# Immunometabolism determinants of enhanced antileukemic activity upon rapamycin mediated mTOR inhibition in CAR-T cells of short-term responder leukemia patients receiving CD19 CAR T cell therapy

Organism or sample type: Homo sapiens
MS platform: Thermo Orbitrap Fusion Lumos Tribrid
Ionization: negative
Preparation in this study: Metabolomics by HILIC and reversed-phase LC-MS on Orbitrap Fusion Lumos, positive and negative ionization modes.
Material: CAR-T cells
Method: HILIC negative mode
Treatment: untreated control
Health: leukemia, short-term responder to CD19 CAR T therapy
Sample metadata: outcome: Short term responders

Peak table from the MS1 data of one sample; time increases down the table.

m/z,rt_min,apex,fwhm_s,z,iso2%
207.0121,0.75,5.0e4,31,-,-
248.0801,0.77,6.6e4,56,-,-
296.9815,0.77,6.2e4,55,-,-
105.9605,0.78,1.6e5,4,-,-
90.0098,0.78,6.8e4,3,-,-
217.8539,0.78,5.7e4,19,-,-
286.8883,0.78,4.8e4,36,-,-
341.2698,0.78,4.8e4,53,-,-
233.0676,0.78,4.4e4,3,-,-
98.9491,0.79,9.7e4,11,-,-
292.9459,0.80,5.1e4,52,-,-
293.1953,0.80,4.2e4,30,-,-
263.9400,0.81,4.5e5,60,-,-
288.0132,0.81,1.8e5,49,-,-
182.9979,0.81,4.2e4,12,-,-
83.0251,0.82,9.0e4,62,-,-
116.9327,0.83,1.7e5,19,-,-
112.9894,0.83,1.6e5,16,-,-
171.0775,0.83,1.5e5,67,-,-
94.0047,0.83,1.2e5,4,-,-
239.0673,0.83,1.1e5,7,-,-
158.9464,0.83,9.0e4,17,-,-
291.9699,0.83,5.5e4,58,-,-
341.1793,0.83,5.0e4,22,-,-
246.9842,0.83,4.6e4,38,-,-
489.2778,0.84,6.3e4,5,-,-
123.0200,0.84,6.0e4,5,-,-
417.2115,0.84,4.3e4,46,-,-
197.0932,0.84,4.2e4,44,-,-
441.2034,0.85,2.8e5,4,1,-
283.0682,0.85,1.1e5,3,-,-
234.9211,0.85,5.4e4,53,-,-
485.0003,0.86,5.8e4,52,-,-
213.0768,0.86,4.4e4,40,-,-
216.8537,0.87,2.3e5,52,-,-
258.8643,0.87,6.7e4,30,-,-
288.9763,0.87,6.3e4,48,-,-
142.9441,0.87,4.4e4,45,-,-
327.1636,0.87,4.4e4,39,-,-
94.9807,0.87,4.6e5,63,-,-
116.9335,0.87,1.3e5,9,-,-
158.9466,0.87,9.3e4,7,-,-
230.9970,0.87,7.2e4,3,-,-
116.9329,0.88,1.4e5,6,-,-
112.9901,0.88,1.3e5,13,-,-
307.1553,0.88,1.3e5,4,-,-
188.9864,0.88,6.7e4,4,-,-
120.0166,0.88,6.6e4,61,-,-
221.0307,0.88,6.4e4,59,-,-
283.1917,0.89,5.2e4,26,-,-
120.0203,0.89,5.2e4,58,-,-
134.8947,0.90,5.3e5,41,-,-
121.0295,0.90,5.1e5,10,-,-
298.1296,0.90,3.0e5,3,1,-
139.0150,0.90,7.5e4,61,-,-
405.2681,0.90,5.0e4,44,-,-
377.2732,0.90,4.4e4,2,-,-
321.2105,0.91,5.5e5,3,1,-
267.0905,0.91,1.4e5,27,-,-
349.2418,0.91,1.4e5,3,-,-
323.9612,0.91,8.6e4,60,-,-
201.0231,0.91,8.5e4,3,-,-
335.2256,0.91,7.8e4,2,-,-
387.1562,0.91,6.7e4,2,-,-
112.0405,0.91,6.0e4,60,-,-
288.0238,0.91,5.8e4,13,-,-
325.1664,0.91,5.5e4,50,-,-
307.1949,0.92,2.2e5,3,-,-
285.8880,0.92,2.0e5,53,-,-
351.2208,0.92,1.3e5,4,-,-
365.2364,0.92,7.2e4,3,-,-
353.0490,0.92,6.0e4,2,-,-
169.0506,0.92,4.1e4,5,-,-
271.1915,0.92,4.1e4,53,-,-
135.9710,0.93,4.2e5,5,-,-
172.9914,0.93,3.0e5,3,-,-
323.1896,0.93,1.5e5,3,-,-
295.1746,0.93,1.4e5,3,-,-
112.9811,0.93,8.1e4,6,-,-
238.9129,0.93,6.0e4,52,-,-
393.1036,0.93,5.5e4,3,-,-
381.2465,0.93,4.8e4,6,-,-
124.0016,0.93,4.3e4,6,-,-
279.1635,0.94,4.2e5,3,1,-
136.9912,0.94,1.1e5,56,-,-
113.9943,0.95,2.5e5,7,-,-
160.9115,0.95,1.5e5,10,-,-
261.1496,0.95,7.4e4,3,-,-
152.0354,0.95,6.6e4,59,-,-
194.9886,0.95,5.2e4,26,-,-
121.0139,0.95,4.8e4,57,-,-
116.9356,0.95,4.7e4,15,-,-
212.9792,0.95,4.5e4,2,-,-
235.0646,0.96,4.8e5,3,-,-
160.9374,0.96,2.6e5,33,-,-
367.2159,0.96,9.3e4,3,-,-
463.2891,0.96,8.9e4,2,-,-
182.9550,0.96,7.5e4,37,-,-
337.0542,0.96,5.2e4,2,-,-
187.1340,0.96,4.7e4,41,-,-
